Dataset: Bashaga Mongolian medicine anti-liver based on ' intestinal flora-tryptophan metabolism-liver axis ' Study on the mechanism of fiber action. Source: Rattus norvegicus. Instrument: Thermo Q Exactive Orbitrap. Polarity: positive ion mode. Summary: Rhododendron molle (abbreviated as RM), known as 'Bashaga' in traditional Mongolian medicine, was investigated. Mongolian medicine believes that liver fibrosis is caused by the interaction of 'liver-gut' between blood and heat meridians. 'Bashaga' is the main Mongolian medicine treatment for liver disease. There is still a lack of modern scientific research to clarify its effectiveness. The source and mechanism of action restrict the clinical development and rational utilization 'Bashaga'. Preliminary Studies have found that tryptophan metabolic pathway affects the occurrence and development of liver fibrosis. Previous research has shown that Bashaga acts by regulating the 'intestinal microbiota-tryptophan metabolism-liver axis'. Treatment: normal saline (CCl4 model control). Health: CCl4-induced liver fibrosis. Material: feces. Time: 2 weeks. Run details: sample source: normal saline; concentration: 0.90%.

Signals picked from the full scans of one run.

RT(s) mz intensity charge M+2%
551 318.196 6.8e5 - -
551 111.081 6.5e5 - -
551 139.112 6.2e5 - -
551 179.180 5.9e5 - -
551 275.201 5.7e5 - -
551 165.128 5.6e5 - -
551 137.133 5.5e5 - -
551 508.358 5.4e5 - -
551 105.070 5.3e5 - -
551 417.337 5.3e5 - -
551 319.696 4.9e5 - -
551 215.984 4.8e5 - -
551 151.112 4.8e5 - -
551 645.432 3.7e5 - -
551 324.253 3.3e5 - -
551 790.552 2.2e5 - -
551 142.991 1.8e5 - -
553 737.502 2.0e6 1 -
553 631.454 6.2e5 - -
553 715.520 4.8e5 - -
553 358.295 2.8e5 - -
553 513.356 2.5e5 - -
555 550.387 1.9e6 1 -
555 499.324 1.8e6 - -
555 693.473 1.6e6 - -
555 492.378 1.4e6 - -
555 501.356 1.3e6 - -
555 336.275 1.2e6 - -
555 661.465 1.1e6 1 -
555 341.230 9.1e5 - -
555 595.455 8.0e5 - -
555 319.248 7.9e5 - -
555 746.526 7.4e5 - -
555 629.439 7.4e5 - -
555 671.495 5.3e5 - -
555 659.449 4.8e5 - -
555 691.475 4.6e5 - -
555 525.340 4.4e5 - -
555 403.748 4.1e5 - -
555 298.181 3.1e5 - -
555 363.289 2.7e5 - -
555 445.277 2.6e5 - -
555 447.347 2.5e5 - -
555 311.185 2.5e5 - -
555 561.377 2.4e5 - -
555 282.279 1.9e5 - -
555 217.980 1.8e5 - -
555 389.249 1.8e5 - -
555 477.358 1.8e5 - -
555 453.261 1.6e5 - -
557 469.330 1.8e6 1 -
557 340.285 1.7e6 - -
557 649.449 1.2e6 1 -
557 429.337 1.2e6 - -
557 317.269 9.3e5 - -
557 403.358 5.1e5 - -
557 132.035 4.9e5 - -
557 130.154 3.5e5 - -
557 491.335 2.0e5 - -
557 429.373 2.0e5 - -
557 130.522 1.8e5 - -
559 287.258 1.9e6 - -
559 280.264 1.5e6 - -
559 373.310 8.5e5 1 -
559 451.319 7.8e5 - -
559 702.500 7.7e5 1 -
559 481.329 5.0e5 - -
559 627.468 3.9e5 - -
559 556.406 2.2e5 - -
559 195.994 2.0e5 - -
559 432.817 1.7e5 - -
559 514.323 1.6e5 - -
559 171.993 1.5e5 - -
559 112.967 1.5e5 - -
559 248.150 1.4e5 - -
559 421.317 1.4e5 - -
561 437.363 1.9e6 1 -
561 658.474 1.5e6 1 -
561 481.366 1.5e6 - -
561 219.211 1.1e6 1 -
561 605.424 1.1e6 1 -
561 307.264 8.5e5 - -
561 775.438 5.7e5 - -
561 419.352 5.4e5 - -
561 391.285 5.3e5 - -
561 200.253 1.9e5 - -
561 475.286 1.8e5 - -
561 182.022 1.6e5 - -
561 149.096 1.2e5 - -
563 269.284 1.6e6 1 -
563 455.352 1.4e6 - -
563 388.223 8.5e5 2 -
563 561.398 7.9e5 - -
563 397.311 6.3e5 - -
563 423.290 5.0e5 - -
563 228.008 1.7e5 - -
563 179.986 1.6e5 - -
565 391.321 1.9e6 1 -
565 517.372 8.6e5 1 -
565 353.267 7.1e5 - -
565 439.321 5.2e5 - -
565 457.331 4.4e5 - -
565 336.326 4.2e5 - -
565 495.390 4.0e5 - -
565 228.233 2.5e5 - -
565 797.420 2.0e5 - -
565 483.345 1.4e5 - -
567 614.448 1.5e6 1 -
567 473.346 9.2e5 1 -
567 417.337 4.9e5 - -
567 275.201 3.0e5 - -
567 368.425 2.9e5 - -
567 162.113 1.4e5 - -
569 429.319 1.3e6 - -
569 441.298 1.3e6 - -
569 591.366 1.3e6 - -
569 569.384 1.1e6 - -
569 435.347 5.3e5 - -
569 407.337 5.2e5 - -
569 201.235 3.8e5 - -
569 405.300 3.3e5 - -
569 413.342 3.2e5 - -
569 445.332 1.5e5 - -
572 570.421 2.0e6 - -
572 227.617 1.8e6 - -
572 319.285 1.5e6 - -
572 495.308 1.4e6 - -
572 341.266 1.2e6 - -
572 385.293 9.8e5 - -
572 380.337 8.3e5 - -
572 455.315 7.7e5 - -
572 205.106 7.5e5 - -
572 336.311 5.9e5 - -
572 401.342 4.7e5 - -
572 297.241 4.5e5 - -
572 415.321 3.9e5 - -
572 137.133 2.4e5 - -
574 463.282 1.3e6 1 -
574 382.244 1.3e6 - -
574 206.106 8.2e5 - -
574 371.295 5.5e5 - -
574 411.287 4.5e5 - -
574 359.152 3.9e5 - -
574 499.376 3.4e5 - -
574 165.164 2.6e5 - -
574 503.335 2.4e5 - -
574 558.385 2.3e5 - -
574 543.367 2.2e5 - -
576 693.493 1.3e6 1 -
576 123.079 8.8e5 - -
576 525.340 8.5e5 - -
576 335.258 6.6e5 - -
576 461.288 6.3e5 2 -
576 661.465 6.0e5 - -
576 531.350 5.6e5 - -
576 161.133 5.1e5 - -
576 135.117 4.5e5 - -
576 659.450 4.4e5 - -
576 501.357 3.9e5 - -
576 147.117 3.8e5 - -
576 691.475 3.8e5 - -
576 621.470 3.3e5 - -
576 499.340 3.2e5 - -
576 418.246 2.1e5 - -
578 313.253 1.7e6 - -
578 207.175 1.7e6 - -
578 409.347 1.6e6 1 -
578 457.368 1.4e6 - -
578 203.180 1.3e6 - -
578 403.336 1.2e6 - -
578 201.164 1.1e6 - -
578 231.175 1.1e6 - -
578 189.164 9.9e5 - -
578 195.175 9.3e5 - -
578 233.190 8.1e5 - -
578 459.346 8.0e5 - -
578 205.159 7.9e5 - -
578 177.164 7.9e5 - -
578 175.148 7.8e5 - -
578 215.180 7.3e5 - -
578 149.133 6.9e5 - -
578 259.206 5.9e5 - -
578 159.117 5.1e5 - -
578 193.159 4.9e5 - -
578 121.102 4.8e5 - -
578 133.101 4.7e5 - -
578 237.222 4.6e5 - -
578 119.086 4.4e5 - -
578 173.133 4.1e5 - -
578 631.454 4.0e5 - -
578 145.101 3.9e5 - -
578 285.222 3.8e5 - -
578 629.439 3.6e5 - -
578 295.242 3.3e5 - -
578 139.112 2.9e5 - -
578 131.086 2.5e5 - -
578 440.326 2.3e5 - -
578 107.086 1.8e5 - -
580 663.481 1.5e6 1 -
580 425.342 1.2e6 - -
580 357.279 8.3e5 - -
580 487.325 7.9e5 - -
580 407.331 5.4e5 - -
580 485.324 4.9e5 - -
580 833.480 4.5e5 1 -
580 389.305 4.3e5 - -
580 130.154 3.9e5 - -
580 495.345 3.6e5 - -
580 517.351 3.5e5 - -
580 519.367 2.8e5 - -
580 442.340 2.3e5 - -
580 855.460 2.2e5 - -
580 555.293 2.1e5 - -
580 445.277 1.8e5 - -
582 462.274 1.9e6 - -
582 417.244 1.4e6 2 -
582 335.152 1.4e6 - -
582 326.269 7.2e5 - -
582 446.326 3.3e5 - -
582 235.206 1.8e5 - -
582 113.519 1.5e5 - -
585 467.327 1.6e6 - -
585 267.269 1.3e6 - -
585 443.298 1.1e6 - -
585 285.279 9.1e5 - -
585 179.143 7.8e5 - -
585 633.471 6.0e5 - -
585 151.112 2.7e5 - -
587 427.303 1.2e6 - -
587 200.228 9.7e5 - -
587 132.035 5.9e5 - -
587 352.321 5.1e5 - -
587 387.311 4.6e5 - -
587 374.303 4.4e5 - -
587 412.288 4.0e5 - -
587 286.907 2.7e5 - -
587 479.374 2.3e5 - -
587 871.072 2.1e5 - -
587 200.253 2.0e5 - -
589 284.911 7.2e5 - -
589 165.091 6.1e5 - -
589 200.221 2.7e5 - -
589 340.285 2.4e5 - -
589 851.537 1.7e5 2 -
589 200.256 1.4e5 - -
591 399.272 2.0e6 - -
591 455.350 1.7e6 - -
591 415.357 1.3e6 - -
591 423.326 8.3e5 - -
591 782.519 3.3e5 - -
591 848.558 2.9e5 2 -
591 805.032 2.8e5 - -
591 826.546 2.7e5 - -
591 510.392 2.5e5 - -
591 445.332 2.0e5 - -
591 829.022 1.9e5 - -
591 807.510 1.9e5 - -
591 277.180 1.6e5 - -
593 443.316 1.9e6 - -
593 464.290 1.4e6 - -
593 442.308 1.3e6 - -
593 497.361 1.2e6 1 -
593 191.107 8.2e5 - -
593 425.305 7.2e5 - -
593 163.148 5.1e5 - -
593 225.185 4.8e5 - -
593 151.076 4.3e5 - -
593 239.201 4.1e5 - -
593 153.128 3.8e5 - -
593 205.123 3.7e5 - -
595 314.305 1.7e6 - -
595 294.279 9.5e5 - -
595 453.335 4.8e5 - -
595 213.185 4.3e5 - -
595 181.159 4.2e5 - -
595 342.301 4.1e5 - -
595 211.170 4.1e5 - -
595 185.154 3.9e5 - -
595 167.143 3.3e5 - -
595 411.326 3.3e5 - -
595 165.128 3.1e5 - -
595 179.180 3.0e5 - -
595 221.226 2.7e5 - -
595 157.123 2.6e5 - -
595 248.149 1.8e5 - -
595 183.138 1.5e5 - -
595 199.975 1.5e5 - -
597 350.290 1.2e6 - -
597 355.246 1.0e6 - -
597 451.319 7.1e5 - -
597 333.264 6.3e5 - -
597 870.570 3.3e5 - -
597 325.938 2.6e5 - -
597 461.363 2.3e5 - -
599 446.265 1.7e6 1 -
599 113.017 1.7e6 - -
599 425.342 1.4e6 - -
599 429.337 8.7e5 1 -
599 407.331 7.1e5 - -
599 485.324 6.0e5 - -
599 431.353 5.2e5 - -
599 891.521 4.3e5 1 -
599 471.344 3.5e5 - -
599 282.911 3.2e5 - -
599 827.046 2.8e5 - -
599 783.020 2.6e5 - -
599 804.531 2.6e5 - -
599 762.982 2.5e5 - -
599 365.269 2.5e5 - -
599 433.331 2.3e5 - -
599 784.995 2.1e5 2 -
599 738.493 2.0e5 - -
599 471.299 2.0e5 - -
599 288.217 1.7e5 - -
599 109.516 1.7e5 - -
599 213.983 1.2e5 - -
602 336.290 1.2e6 - -
602 465.334 5.6e5 - -
602 507.232 1.4e5 - -
602 261.017 1.4e5 - -
604 165.091 4.9e5 - -
604 283.263 4.9e5 - -
606 303.232 1.1e6 - -
606 446.766 1.0e6 - -
606 469.329 9.5e5 - -
606 123.079 6.9e5 - -
606 440.289 6.2e5 - -
606 572.395 4.9e5 - -
606 490.309 3.9e5 - -
606 195.994 2.9e5 - -
606 463.845 2.4e5 - -
606 214.253 2.4e5 - -
606 573.317 2.3e5 - -
606 257.226 2.1e5 - -
606 302.186 1.9e5 - -
606 111.017 1.8e5 - -
608 158.986 1.4e6 - -
608 378.335 6.7e5 - -
608 416.365 5.9e5 - -
608 310.246 5.6e5 - -
608 130.522 3.2e5 - -
608 120.015 2.6e5 - -
608 716.442 2.5e5 - -
608 489.231 2.3e5 - -
608 331.207 2.1e5 - -
608 193.007 1.4e5 - -
610 200.228 1.3e6 - -
610 133.530 8.5e5 - -
610 693.492 7.2e5 1 -
610 497.324 6.6e5 1 -
610 457.331 4.9e5 - -
610 185.008 4.5e5 - -
610 108.518 4.2e5 - -
610 145.981 4.2e5 - -
610 612.323 2.4e5 - -
610 711.382 2.4e5 - -
610 157.989 2.4e5 - -
610 949.562 2.3e5 - -
610 482.396 2.2e5 - -
610 528.319 1.2e5 - -
612 426.313 2.1e6 - -
612 127.039 1.9e6 - -
612 145.050 1.8e6 - -
612 723.388 1.4e6 - -
612 203.180 8.7e5 - -
612 175.148 6.8e5 - -
612 191.107 6.6e5 - -
612 121.024 6.6e5 - -
612 306.279 6.4e5 - -
612 177.164 6.1e5 - -
612 215.179 4.7e5 - -
612 161.133 3.4e5 - -
612 567.900 3.2e5 - -
612 191.180 3.1e5 - -
612 504.378 2.8e5 - -
612 133.101 2.6e5 - -
612 328.915 2.1e5 - -
614 314.305 1.1e6 - -
614 463.282 8.1e5 1 -
614 198.017 3.9e5 - -
614 261.221 3.5e5 - -
614 571.381 3.3e5 - -
614 678.506 3.1e5 - -
614 100.012 3.1e5 - -
614 101.509 2.7e5 - -
614 112.517 2.7e5 - -
614 354.300 2.5e5 - -
614 112.024 2.3e5 - -
614 121.102 2.0e5 - -
617 361.167 1.8e6 - -
617 120.026 1.8e6 - -
617 391.321 1.8e6 - -
617 310.679 1.4e6 - -
617 475.286 1.4e6 2 -
617 540.535 1.0e6 - -
617 443.352 9.9e5 - -
617 476.290 9.4e5 - -
617 425.342 8.1e5 - -
617 363.163 7.5e5 - -
617 359.167 6.6e5 - -
